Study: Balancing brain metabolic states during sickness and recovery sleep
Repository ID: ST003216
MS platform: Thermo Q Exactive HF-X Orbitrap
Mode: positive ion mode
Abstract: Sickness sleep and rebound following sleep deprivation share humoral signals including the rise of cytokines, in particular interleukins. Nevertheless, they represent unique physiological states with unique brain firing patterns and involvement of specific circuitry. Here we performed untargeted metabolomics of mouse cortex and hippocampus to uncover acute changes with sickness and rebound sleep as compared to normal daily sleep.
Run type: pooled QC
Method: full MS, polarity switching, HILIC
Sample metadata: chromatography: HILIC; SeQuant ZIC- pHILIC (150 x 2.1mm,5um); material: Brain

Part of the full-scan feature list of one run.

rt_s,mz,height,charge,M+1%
664,709.647,4.2e5,-,-
665,260.196,2.7e6,1,15
665,263.087,9.7e5,-,-
665,109.076,6.9e5,-,-
666,245.077,4.2e5,-,-
666,194.014,3.5e5,-,-
667,126.102,2.3e6,-,-
667,710.076,1.2e6,-,-
667,714.808,7.8e5,-,-
667,74.096,6.6e5,-,-
667,714.725,6.1e5,-,-
667,177.007,3.2e5,-,-
668,193.993,1.5e6,-,-
668,176.992,8.7e5,-,-
668,249.071,4.8e5,-,-
668,710.505,3.1e5,-,-
669,621.568,4.2e5,-,-
669,212.089,4.2e5,-,-
669,176.289,3.6e5,-,-
670,709.933,8.2e5,-,-
670,177.014,4.7e5,-,-
671,621.442,6.2e5,-,-
671,212.100,4.2e5,-,-
671,167.106,2.6e5,-,-
672,136.062,2.5e6,-,-
672,188.115,1.5e6,-,-
672,205.154,1.2e6,-,-
672,714.641,4.9e5,-,-
672,259.966,4.8e5,-,-
672,375.223,2.8e5,-,-
674,709.789,9.8e5,-,-
675,104.098,1.0e6,-,-
676,199.987,5.6e6,-,-
676,114.066,3.3e6,-,-
676,98.984,3.2e6,-,-
676,235.966,6.3e5,-,-
676,105.104,4.9e5,-,-
676,90.091,4.3e5,-,-
676,259.021,4.1e5,-,-
676,447.116,3.8e5,-,-
676,102.055,2.8e5,-,-
677,104.105,1.4e6,-,-
677,710.219,6.7e5,-,-
678,104.071,5.6e6,-,-
678,104.098,2.0e6,-,-
678,104.115,1.4e6,-,-
678,190.107,1.0e6,-,-
678,194.018,5.4e5,-,-
679,178.975,4.2e6,-,-
679,195.122,4.0e5,-,-
679,251.127,2.6e5,-,-
680,444.031,1.4e6,1,21
680,105.104,1.0e6,-,-
680,194.020,8.2e5,-,-
680,619.995,4.9e5,-,-
680,148.097,3.7e5,-,-
680,714.473,3.5e5,-,-
681,114.066,3.8e6,-,-
681,98.984,2.8e6,-,-
683,659.824,7.0e5,-,-
683,352.883,4.6e5,-,-
684,176.953,2.0e6,-,-
685,195.977,6.3e5,-,-
685,354.914,3.4e5,-,-
685,327.252,3.2e5,-,-
685,258.110,2.7e5,-,-
686,139.002,6.5e5,-,-
686,147.029,5.0e5,-,-
687,119.089,3.8e5,-,-
687,101.071,2.8e5,-,-
688,129.018,8.9e5,-,-
688,265.111,5.9e5,-,-
688,193.034,3.1e5,-,-
688,659.900,2.6e5,-,-
688,828.255,2.6e5,-,-
689,193.993,9.2e5,-,-
689,212.101,4.6e5,-,-
690,176.967,2.0e6,-,-
690,414.862,3.7e5,-,-
691,104.070,5.7e6,-,-
691,276.195,6.1e5,-,-
691,709.790,4.9e5,-,-
691,621.693,3.2e5,-,-
693,176.953,1.3e6,-,-
693,95.997,5.4e5,-,-
693,406.145,3.7e5,-,-
693,122.071,2.7e5,-,-
694,322.992,5.4e6,1,6
694,132.102,2.6e6,-,-
694,341.003,1.9e6,1,9
694,516.966,1.1e6,-,-
694,692.930,3.9e5,-,-
695,104.070,5.9e6,-,-
695,710.220,4.8e5,-,-
695,614.771,4.2e5,1,45
696,333.940,7.4e5,-,-
696,316.913,6.0e5,-,-
696,90.055,3.6e5,-,-
696,492.877,3.1e5,-,-
696,224.076,2.7e5,-,-
697,306.075,3.9e5,-,-
698,130.050,3.4e6,-,-
699,175.144,1.0e6,-,-
699,193.990,3.3e5,-,-
699,131.118,2.6e5,-,-
700,194.020,6.8e5,-,-
700,176.955,5.6e5,-,-
700,212.120,3.7e5,-,-
702,352.924,6.1e5,-,-
703,464.081,5.7e6,1,12
703,136.062,2.3e6,-,-
704,176.952,1.5e6,-,-
705,152.070,5.9e5,-,-
705,424.101,2.6e5,-,-
706,134.117,2.8e5,-,-
707,194.084,3.7e6,-,-
707,178.975,2.4e6,-,-
707,176.991,1.2e6,-,-
707,194.003,7.4e5,-,-
707,212.101,4.6e5,-,-
707,362.939,2.7e5,-,-
708,176.953,1.2e6,-,-
708,178.133,4.3e5,-,-
708,632.813,3.2e5,-,-
709,321.912,1.1e6,1,16
709,275.943,6.1e5,-,-
710,176.967,1.5e6,-,-
710,176.990,1.4e6,-,-
710,194.019,5.4e5,-,-
710,334.924,4.8e5,-,-
710,352.988,4.2e5,-,-
710,212.119,3.5e5,-,-
712,124.087,2.4e6,-,-
712,258.916,4.3e5,-,-
712,456.849,3.6e5,-,-
714,203.150,2.4e6,1,10
714,397.920,5.1e5,-,-
714,808.777,2.6e5,-,-
715,171.113,2.8e6,-,-
715,135.101,2.7e6,-,-
715,406.145,6.1e5,1,20
715,434.880,3.6e5,-,-
715,176.984,3.4e5,-,-
716,176.967,1.7e6,-,-
716,176.952,1.3e6,-,-
716,212.070,3.4e5,-,-
717,212.089,4.3e5,-,-
717,523.997,4.0e5,-,-
718,352.881,3.8e5,-,-
718,194.005,3.3e5,-,-
719,341.003,1.5e6,-,-
719,516.966,5.3e5,-,-
721,98.984,2.0e6,-,-
721,176.953,1.2e6,-,-
722,124.087,2.2e6,-,-
722,194.003,4.9e5,-,-
722,692.930,2.7e5,-,-
723,238.024,4.7e5,-,-
725,352.924,6.6e5,-,-
725,194.019,4.9e5,-,-
725,413.987,2.6e5,-,-
726,130.050,3.3e6,-,-
726,176.990,1.2e6,-,-
726,193.993,6.4e5,-,-
726,352.988,3.8e5,-,-
726,212.120,3.4e5,-,-
727,98.984,1.8e6,-,-
730,114.066,4.5e6,-,-
730,164.128,4.1e5,-,-
732,212.090,3.6e5,-,-
734,176.952,1.2e6,-,-
734,173.081,8.3e5,-,-
734,193.975,4.7e5,-,-
734,84.081,3.4e5,-,-
734,95.996,3.2e5,-,-
735,130.050,3.0e6,-,-
735,217.107,2.6e6,-,-
735,130.086,1.0e6,-,-
735,212.070,3.8e5,-,-
735,352.881,3.8e5,-,-
735,195.123,2.9e5,-,-
736,352.951,2.7e5,-,-
737,193.992,4.9e5,-,-
740,124.097,2.2e6,-,-
740,352.945,4.2e5,-,-
740,212.101,3.9e5,-,-
741,171.113,2.8e6,-,-
741,100.112,5.4e5,-,-
741,712.848,2.7e5,-,-
742,124.087,2.1e6,-,-
742,86.060,2.0e6,1,6
742,103.086,7.0e5,-,-
742,176.950,4.7e5,-,-
743,114.066,3.9e6,-,-
743,98.984,1.8e6,-,-
743,176.990,1.2e6,-,-
743,194.020,4.7e5,-,-
743,352.989,4.1e5,-,-
744,158.961,4.7e6,-,-
744,176.967,1.4e6,-,-
